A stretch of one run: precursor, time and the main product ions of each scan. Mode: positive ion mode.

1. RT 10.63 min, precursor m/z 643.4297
129.987:8 158.965:8 200.948:8 216.919:6 226.949:13 265.955:8 643.428:100

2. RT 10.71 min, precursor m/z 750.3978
226.949:3 709.372:100 710.375:47 711.371:46 712.374:15

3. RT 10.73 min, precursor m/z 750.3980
226.948:3 709.372:100 710.375:52 711.370:57 712.377:21 713.376:4

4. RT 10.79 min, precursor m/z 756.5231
158.962:4 184.074:3 216.921:7 226.948:22 265.962:5 352.904:3 711.371:26 712.278:4 712.375:100 713.308:4 713.377:27 714.378:6 756.521:63

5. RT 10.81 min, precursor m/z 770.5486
90.977:5 158.963:8 226.949:52 283.262:87 284.264:15 294.935:3 311.292:69 312.297:22 340.319:38 341.324:8 362.924:8 368.352:30 369.353:7 380.308:6 408.343:7 430.909:5 646.564:10 770.550:100

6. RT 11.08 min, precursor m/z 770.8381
90.976:4 129.989:4 158.963:16 164.007:4 226.950:100 227.954:5 265.960:9 294.937:6 362.922:20 430.910:16 727.457:6 745.830:3

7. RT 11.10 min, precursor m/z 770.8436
90.975:3 129.987:3 158.963:13 164.007:4 226.950:100 265.961:5 294.938:7 362.923:20 430.908:11 727.461:4

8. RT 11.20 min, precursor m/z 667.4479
90.977:18 129.985:5 158.964:37 226.950:97 227.954:5 265.960:6 311.290:5 362.922:7 667.448:100

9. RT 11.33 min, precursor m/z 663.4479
158.964:3 226.952:7 383.137:4 384.144:4 439.199:29 440.204:11 495.263:100 496.265:30 551.323:66 552.329:26 553.338:5 607.388:50 608.390:17 609.398:4 663.455:18

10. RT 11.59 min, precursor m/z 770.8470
158.964:17 226.951:100 227.954:5 265.965:6 294.938:9 362.926:21 430.914:13

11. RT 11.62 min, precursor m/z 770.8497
90.976:6 158.965:15 226.951:100 265.961:7 294.939:8 362.926:21 430.912:15

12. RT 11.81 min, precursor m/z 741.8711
90.978:7 129.987:17 158.966:22 197.974:8 200.952:7 226.952:72 265.963:100 333.953:5 362.924:9 401.940:9 430.912:7 469.918:4 599.500:6 600.498:5

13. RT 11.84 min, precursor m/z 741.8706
129.989:18 158.964:20 197.973:10 226.951:73 265.962:100 294.939:4 333.953:7 362.928:15 401.935:10 430.910:6 469.928:6 599.503:7 600.501:4 721.158:6

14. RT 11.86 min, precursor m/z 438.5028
129.987:11 438.504:100

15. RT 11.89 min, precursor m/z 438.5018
85.999:4 129.989:12 438.504:100

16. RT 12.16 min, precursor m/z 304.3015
80.050:18 304.300:100

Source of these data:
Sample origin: Mus musculus
MS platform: impact
Preparation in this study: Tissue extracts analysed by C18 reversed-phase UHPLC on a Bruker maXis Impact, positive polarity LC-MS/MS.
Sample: material: vagina; method: C18 RP-UHPLC positive maXis Impact; treatment: Trichomonas colonization
